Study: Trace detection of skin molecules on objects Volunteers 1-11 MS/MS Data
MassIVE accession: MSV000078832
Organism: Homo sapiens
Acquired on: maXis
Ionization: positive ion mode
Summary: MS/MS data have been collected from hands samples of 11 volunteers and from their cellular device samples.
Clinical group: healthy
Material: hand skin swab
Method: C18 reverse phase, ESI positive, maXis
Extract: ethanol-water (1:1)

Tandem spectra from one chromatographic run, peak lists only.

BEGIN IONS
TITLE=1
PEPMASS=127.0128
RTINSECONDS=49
84.9576 506
85.9609 247
105.0398 345
106.0257 314
114.0413 999
115.0380 327
115.9485 204
124.0344 364
END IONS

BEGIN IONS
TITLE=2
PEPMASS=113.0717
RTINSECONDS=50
86.0590 722
113.0713 999
END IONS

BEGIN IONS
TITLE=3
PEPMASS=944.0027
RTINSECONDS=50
548.8142 321
608.0706 202
610.7267 275
648.6625 147
683.1643 339
707.1857 312
776.6656 358
786.4180 339
818.2575 376
823.6027 257
943.9888 999
END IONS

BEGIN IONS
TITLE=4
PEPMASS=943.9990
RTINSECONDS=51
223.9619 20
385.2059 103
562.7870 119
591.8104 93
667.7203 89
717.8036 86
789.8133 99
802.7664 119
809.9049 119
811.7852 63
840.2216 129
861.2498 165
907.5399 89
913.4391 66
923.0216 79
943.9955 999
END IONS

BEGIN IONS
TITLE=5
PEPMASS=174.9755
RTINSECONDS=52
114.0865 117
157.0778 360
157.9590 828
174.9721 999
END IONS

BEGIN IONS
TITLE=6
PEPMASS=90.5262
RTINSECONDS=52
76.7406 68
79.0170 601
79.1797 170
79.1921 227
79.5164 477
81.5259 522
88.0229 999
88.5133 568
88.5900 148
90.5258 704
END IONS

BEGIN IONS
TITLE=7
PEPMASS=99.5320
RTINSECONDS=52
79.0153 408
88.0246 999
END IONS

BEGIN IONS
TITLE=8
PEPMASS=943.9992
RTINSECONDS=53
257.1396 220
329.9186 158
413.0152 57
465.4749 196
465.9642 91
545.7024 210
660.7803 143
696.7007 167
704.0960 177
720.8821 143
816.8655 148
834.9038 86
884.7617 57
938.1903 76
943.9860 999
END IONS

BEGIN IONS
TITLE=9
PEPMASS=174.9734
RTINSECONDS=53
106.9926 370
124.9978 336
135.0517 439
145.9723 388
152.9501 310
156.9575 663
158.0026 388
158.9630 388
174.9719 999
END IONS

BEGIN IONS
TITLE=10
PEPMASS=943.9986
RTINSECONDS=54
207.1060 285
406.7500 260
417.0021 333
533.7999 139
549.8174 206
579.0588 254
610.7523 157
661.8443 145
675.9226 176
711.2493 212
741.3494 206
754.8783 188
772.5929 176
780.1517 236
799.6653 151
801.8715 224
846.3966 176
943.9925 999
END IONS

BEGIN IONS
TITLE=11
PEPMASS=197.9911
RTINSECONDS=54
86.9449 187
115.9959 317
134.9455 292
137.9750 382
147.0122 414
156.9619 325
158.9594 707
171.1102 894
174.9729 999
175.9676 268
180.9492 154
188.0184 471
191.0632 357
END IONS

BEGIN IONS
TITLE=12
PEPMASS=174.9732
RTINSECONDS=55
106.9946 203
135.0494 476
144.9504 226
156.9586 279
157.9590 349
158.0039 424
162.0091 256
174.9735 999
END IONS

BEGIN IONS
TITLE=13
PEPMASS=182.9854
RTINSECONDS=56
97.9676 426
101.9454 330
113.9613 582
115.9830 400
117.9900 287
123.0729 200
130.9666 452
133.9791 339
136.0683 269
139.9208 348
141.9566 999
142.9792 756
150.9887 478
155.0703 348
156.1421 443
159.9714 374
160.9855 348
181.0695 539
END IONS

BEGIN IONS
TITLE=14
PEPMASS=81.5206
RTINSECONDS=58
79.0169 749
79.5181 999
END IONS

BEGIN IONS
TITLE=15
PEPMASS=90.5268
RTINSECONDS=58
79.0162 999
87.0023 278
88.0234 924
88.5252 363
90.5275 457
END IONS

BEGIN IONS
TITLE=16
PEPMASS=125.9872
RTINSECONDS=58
84.9600 724
99.0029 385
102.9660 367
103.0286 431
106.0302 522
115.0411 550
124.0420 999
END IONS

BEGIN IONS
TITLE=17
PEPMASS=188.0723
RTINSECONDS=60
109.8753 153
115.0530 203
118.0655 465
142.0580 228
143.0696 198
146.0579 984
147.0615 163
160.0279 193
161.0864 188
163.9387 346
170.0580 425
170.9644 223
176.0466 282
188.0728 999
END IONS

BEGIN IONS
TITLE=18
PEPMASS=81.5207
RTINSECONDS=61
79.0166 999
END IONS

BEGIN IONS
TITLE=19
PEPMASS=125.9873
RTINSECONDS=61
84.9582 999
102.9723 686
106.9862 164
110.9787 716
115.0422 775
115.9999 418
125.9857 671
END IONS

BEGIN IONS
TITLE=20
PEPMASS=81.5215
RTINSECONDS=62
79.0163 999
END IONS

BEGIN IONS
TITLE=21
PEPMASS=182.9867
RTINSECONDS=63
101.9476 359
115.9658 350
117.9791 341
125.9869 341
130.9597 367
133.9859 418
136.0821 478
140.9554 401
141.9549 931
143.9988 273
145.0461 495
151.0717 512
156.1370 487
158.9629 401
159.9697 999
161.0131 435
163.9361 393
169.9880 350
END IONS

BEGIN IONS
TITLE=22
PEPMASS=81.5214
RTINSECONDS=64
79.0178 999
79.0648 100
END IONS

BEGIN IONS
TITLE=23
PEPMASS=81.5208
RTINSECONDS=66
75.0031 923
78.8845 999
79.0172 886
79.5199 961
END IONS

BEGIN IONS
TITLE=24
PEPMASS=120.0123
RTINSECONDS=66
84.9563 645
101.9535 999
END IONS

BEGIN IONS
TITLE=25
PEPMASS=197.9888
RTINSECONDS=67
106.9885 281
116.9768 207
128.9533 224
135.9477 92
141.0594 241
143.0173 333
156.9605 190
157.9991 132
163.9617 264
170.0114 270
174.9741 999
175.9649 276
180.1501 253
192.9758 201
197.9921 218
END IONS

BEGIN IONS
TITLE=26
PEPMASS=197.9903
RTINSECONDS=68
84.9616 257
92.0489 276
106.9906 221
128.9510 251
141.1586 221
152.9476 196
155.9681 190
156.9733 276
158.9629 282
167.9482 251
174.9743 999
176.9714 257
179.9845 239
180.9427 276
187.0758 355
187.9609 355
192.9894 313
194.9728 270
END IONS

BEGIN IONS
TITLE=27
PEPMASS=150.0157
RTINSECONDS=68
80.0458 284
127.0092 324
132.0018 291
133.0322 238
136.9978 324
141.9015 139
150.0146 999
END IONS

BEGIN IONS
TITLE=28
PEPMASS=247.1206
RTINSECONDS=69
82.0259 257
118.0937 348
135.0509 999
136.0497 272
160.8416 227
164.0864 447
184.1143 91
194.9339 220
200.9442 462
203.0415 492
205.9054 98
219.1690 212
224.0869 220
232.0976 439
232.1552 288
END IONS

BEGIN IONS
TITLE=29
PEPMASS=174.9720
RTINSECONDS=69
116.9746 300
128.9622 283
133.0184 333
135.0470 375
135.9406 283
138.9625 425
154.0490 450
156.9631 458
156.9806 391
158.0089 441
174.9711 999
END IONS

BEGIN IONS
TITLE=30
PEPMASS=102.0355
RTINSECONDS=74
79.0175 429
79.0507 66
83.1030 155
84.9626 195
87.1100 102
88.0238 933
88.0816 93
88.0947 75
91.0157 88
97.0286 999
100.0307 164
END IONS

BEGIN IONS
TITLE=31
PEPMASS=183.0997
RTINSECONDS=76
84.9589 287
86.0902 209
97.9722 239
105.9173 239
109.0992 215
113.9668 395
126.0049 180
133.9779 269
140.9603 150
141.9606 526
156.1371 233
159.9700 431
160.9870 323
162.0067 287
167.0089 191
169.1568 239
180.0140 257
183.0961 999
END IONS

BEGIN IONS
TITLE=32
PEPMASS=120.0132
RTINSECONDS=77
78.9853 535
110.0548 299
118.0441 274
120.0115 999
END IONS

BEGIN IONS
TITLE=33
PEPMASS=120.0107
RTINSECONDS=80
78.9853 333
96.9948 291
104.0041 229
116.0045 243
120.0123 999
END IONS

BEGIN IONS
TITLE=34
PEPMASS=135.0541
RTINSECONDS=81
97.9904 82
98.9713 29
118.1175 151
125.0579 87
135.0518 999
END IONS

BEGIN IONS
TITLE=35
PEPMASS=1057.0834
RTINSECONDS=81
135.0546 166
136.0721 358
249.0619 231
410.7750 135
656.9159 153
704.8035 214
722.0628 192
808.0898 157
869.8755 135
870.6617 179
876.0397 144
931.0825 140
943.9935 999
944.0847 161
944.1272 157
944.9936 257
945.9922 135
989.0153 153
END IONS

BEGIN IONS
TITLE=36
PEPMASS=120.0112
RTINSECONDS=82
78.9835 259
86.6909 374
93.7666 297
108.1932 153
120.0099 999
END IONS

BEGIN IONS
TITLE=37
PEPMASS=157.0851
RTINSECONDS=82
90.9796 63
106.9925 317
115.9615 135
133.9784 480
134.1472 95
134.9824 127
142.9840 190
157.0826 999
END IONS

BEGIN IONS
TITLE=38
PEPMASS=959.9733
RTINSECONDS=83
183.0904 299
215.9277 487
235.0126 427
429.8688 546
476.0428 606
565.9532 299
576.0856 230
687.8049 230
712.3051 213
819.4482 384
872.5053 282
923.0224 359
924.9086 265
940.9764 282
946.3957 137
958.0011 171
959.9711 999
END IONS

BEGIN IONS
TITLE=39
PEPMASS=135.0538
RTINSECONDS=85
86.0587 72
98.9891 115
100.9917 66
106.0278 113
112.0437 95
125.0000 95
135.0531 999
END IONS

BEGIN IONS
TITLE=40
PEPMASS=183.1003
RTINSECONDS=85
97.9666 398
119.9619 469
125.9602 345
133.9814 548
141.9587 690
142.9590 380
148.9767 433
153.9577 310
159.9686 813
160.1664 124
161.9736 398
172.9282 195
183.1020 999
END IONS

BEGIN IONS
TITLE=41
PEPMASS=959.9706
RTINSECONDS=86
402.7962 321
470.9443 434
524.1751 348
534.8752 122
722.4471 348
754.7902 252
769.8747 243
795.0538 304
818.3093 217
855.4987 252
881.7701 287
922.0129 130
959.9736 999
END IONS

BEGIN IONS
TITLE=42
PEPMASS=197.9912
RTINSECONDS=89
116.0000 333
126.8926 182
129.1700 119
135.9428 201
156.9618 239
158.0013 195
158.9603 383
174.9728 999
175.9805 320
192.9810 635
END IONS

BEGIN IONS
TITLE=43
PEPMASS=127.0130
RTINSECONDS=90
85.9627 999
86.0568 693
87.0690 967
125.0021 693
END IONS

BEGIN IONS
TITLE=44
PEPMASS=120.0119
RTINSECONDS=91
96.9961 252
102.0075 213
102.9679 189
120.0092 999
END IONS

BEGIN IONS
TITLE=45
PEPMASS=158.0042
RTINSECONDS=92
90.9738 402
90.9890 187
95.9709 302
97.9784 295
99.0761 151
106.0441 388
106.9595 302
106.9914 999
115.1490 316
115.9678 374
116.9777 503
125.0031 295
128.9486 302
133.9789 604
139.9677 381
142.0508 165
142.9815 697
158.0019 654
END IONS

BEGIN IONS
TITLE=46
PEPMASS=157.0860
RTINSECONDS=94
107.0892 267
110.0693 379
112.0079 336
116.9725 474
117.0714 439
124.9778 327
133.9836 448
134.9731 439
139.0762 353
142.9840 999
146.0371 465
157.0851 723
END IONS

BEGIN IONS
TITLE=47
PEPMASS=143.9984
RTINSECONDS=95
84.8784 583
84.9594 999
97.9865 624
122.0162 500
125.9863 486
END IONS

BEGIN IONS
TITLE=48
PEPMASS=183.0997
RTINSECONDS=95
97.9666 307
117.9987 330
124.9734 392
132.0135 254
135.9338 330
143.9537 307
143.9990 284
156.1358 446
159.9715 584
161.9459 400
161.9662 138
162.0048 423
163.0234 277
164.9667 722
165.0919 177
181.0054 330
183.1006 999
END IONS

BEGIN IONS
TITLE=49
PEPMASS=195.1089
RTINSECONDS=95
97.1006 184
131.0009 127
134.9432 52
135.0552 405
135.0726 141
136.0719 999
151.0816 179
161.0865 203
167.0886 179
180.1048 259
182.1202 269
188.0129 165
195.1104 358
END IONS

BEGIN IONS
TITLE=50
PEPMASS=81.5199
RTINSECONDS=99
78.2323 804
79.0161 999
END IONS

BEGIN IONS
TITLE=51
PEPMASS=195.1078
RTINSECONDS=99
97.9923 291
134.9408 316
135.0517 575
136.0768 999
149.0084 416
176.0150 266
END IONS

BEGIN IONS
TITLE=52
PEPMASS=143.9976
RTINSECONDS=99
84.9590 999
95.0555 266
120.0426 329
120.9836 277
121.1193 214
125.9871 393
127.0721 237
127.8265 127
132.0226 271
133.0094 306
143.9960 404
END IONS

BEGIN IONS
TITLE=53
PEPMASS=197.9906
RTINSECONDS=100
106.9904 279
117.9424 250
121.0316 261
135.8270 192
136.0728 250
138.9484 232
139.0703 168
139.9489 186
156.9621 546
158.9603 261
170.0502 180
174.1228 180
174.9729 999
175.9779 290
176.0360 232
180.9489 256
END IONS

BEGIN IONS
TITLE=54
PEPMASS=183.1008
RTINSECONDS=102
97.9666 379
97.9902 207
113.9658 282
113.9951 298
115.9807 227
124.9954 222
133.9559 207
141.9583 323
142.9600 217
142.9886 247
153.9576 232
156.1414 444
159.9660 999
162.0063 267
163.0383 252
172.9698 257
179.1528 282
183.1008 717
END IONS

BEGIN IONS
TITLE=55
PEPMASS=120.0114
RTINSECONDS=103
78.9853 200
84.9588 114
93.0053 133
96.9946 219
100.0325 228
101.9493 260
120.0115 999
END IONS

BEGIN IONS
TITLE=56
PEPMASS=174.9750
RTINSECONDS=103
106.9924 420
116.9788 353
134.9838 369
135.0584 336
135.0746 437
136.0681 285
147.0505 319
156.9605 294
157.0378 420
157.9638 210
158.0038 269
158.9628 336
159.0054 353
174.9725 999
END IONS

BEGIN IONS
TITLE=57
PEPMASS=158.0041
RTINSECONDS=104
82.0258 293
99.0780 725
106.9887 796
107.1014 286
115.9742 356
116.9745 267
124.1674 134
124.9724 344
125.0021 267
133.9800 999
135.9428 261
139.9653 305
142.9867 993
146.9733 261
148.0579 261
158.0044 261
END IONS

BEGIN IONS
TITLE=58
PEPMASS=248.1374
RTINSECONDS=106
135.0549 999
136.0722 729
149.0107 323
185.0952 300
226.9182 278
229.2129 270
END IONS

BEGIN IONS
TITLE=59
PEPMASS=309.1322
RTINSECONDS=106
150.0102 46
215.8924 349
228.0701 279
245.0509 318
248.7416 527
249.1118 271
249.9790 225
253.1492 248
268.9347 263
282.0692 232
292.0533 186
294.9213 488
303.0517 372
309.1340 999
END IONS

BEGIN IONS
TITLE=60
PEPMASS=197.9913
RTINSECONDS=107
110.0139 396
123.0487 325
124.9801 365
156.9663 753
156.9889 317
157.9766 555
157.9975 428
158.0141 341
158.9550 365
167.0783 317
174.9713 999
176.0072 317
180.9732 349
181.9833 341
192.9813 341
193.0421 349
193.1305 333
197.9876 325
END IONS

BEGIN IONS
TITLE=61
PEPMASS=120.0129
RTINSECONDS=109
78.9853 203
96.9940 406
101.9475 382
102.9702 336
117.0608 47
120.0116 999
END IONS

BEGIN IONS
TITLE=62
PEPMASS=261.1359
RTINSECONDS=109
90.9766 295
132.0981 47
173.0880 41
192.0514 310
198.9617 254
201.9211 119
203.9980 274
219.9384 181
219.9856 254
226.9485 207
226.9874 243
261.1324 999
END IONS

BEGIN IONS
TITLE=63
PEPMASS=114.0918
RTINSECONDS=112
86.0569 277
114.0894 999
END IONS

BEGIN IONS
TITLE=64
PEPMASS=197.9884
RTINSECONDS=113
139.0025 290
140.9555 338
156.9649 854
157.9616 314
158.0060 435
158.9655 338
174.9697 999
175.9781 81
176.9761 451
179.9979 306
180.9518 218
184.9628 459
192.9840 379
195.0812 137
END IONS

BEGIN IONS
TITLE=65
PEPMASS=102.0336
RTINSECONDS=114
79.0176 524
82.0169 119
88.0226 999
89.0239 149
91.0271 262
97.0278 886
100.0289 149
END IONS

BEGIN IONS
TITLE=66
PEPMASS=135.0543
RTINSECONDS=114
106.9658 145
116.0022 99
116.0172 91
116.9337 101
117.9381 122
125.8352 78
126.0562 53
135.0535 999
END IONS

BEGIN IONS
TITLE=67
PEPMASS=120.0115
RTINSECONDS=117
84.9552 168
96.9946 158
97.0283 247
112.0331 184
120.0110 999
END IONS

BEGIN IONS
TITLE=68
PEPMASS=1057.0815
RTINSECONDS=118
135.0518 232
136.0763 603
313.1753 302
455.2668 371
470.9785 220
744.1613 226
831.2687 270
859.9831 245
885.3698 163
920.9315 226
926.8801 138
942.0795 126
943.9785 999
944.1745 214
944.9882 270
945.9598 151
965.2464 151
1021.8946 245
END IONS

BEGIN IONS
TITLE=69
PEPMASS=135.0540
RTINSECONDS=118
97.9686 82
116.9832 149
119.9989 158
120.1471 48
123.8375 104
129.0119 127
135.0542 999
END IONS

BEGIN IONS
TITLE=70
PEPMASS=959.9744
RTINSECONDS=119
102.9720 43
107.9636 335
217.0629 200
262.0613 157
635.1134 164
681.6423 93
724.4636 400
745.8879 293
747.8121 271
785.1974 335
943.9672 214
944.7740 136
946.1255 107
953.8063 185
957.9816 278
959.9662 999
END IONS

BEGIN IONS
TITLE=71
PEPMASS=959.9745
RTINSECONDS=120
404.4744 189
434.0682 177
684.1736 118
691.2565 153
718.6298 220
730.6492 169
731.9292 157
760.6590 134
763.2063 193
767.7350 134
769.3946 228
779.8065 165
799.8388 150
815.6772 145
843.3723 248
934.5623 134
957.9818 287
959.9614 999
END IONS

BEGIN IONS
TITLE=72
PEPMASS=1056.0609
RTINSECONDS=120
114.1014 338
135.0516 598
420.3835 387
507.9196 183
696.7054 204
755.5936 246
785.7828 190
801.6567 317
877.7940 42
888.5453 120
893.3420 246
902.9861 260
909.6802 183
938.3419 98
943.9960 999
944.1630 225
944.9760 162
END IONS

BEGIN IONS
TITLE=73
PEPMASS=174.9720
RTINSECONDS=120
79.6494 122
91.4145 354
127.2896 129
133.9721 213
158.0073 354
160.5517 335
174.9738 999
END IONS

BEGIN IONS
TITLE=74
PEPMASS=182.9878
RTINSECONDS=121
85.9647 213
97.9745 280
113.9591 274
125.9870 195
126.0941 305
133.9813 378
137.0560 299
140.9507 274
141.9619 280
142.9863 225
143.9965 238
159.9680 999
159.9876 207
160.8466 268
160.9879 238
166.0360 250
172.9701 353
177.9862 305
END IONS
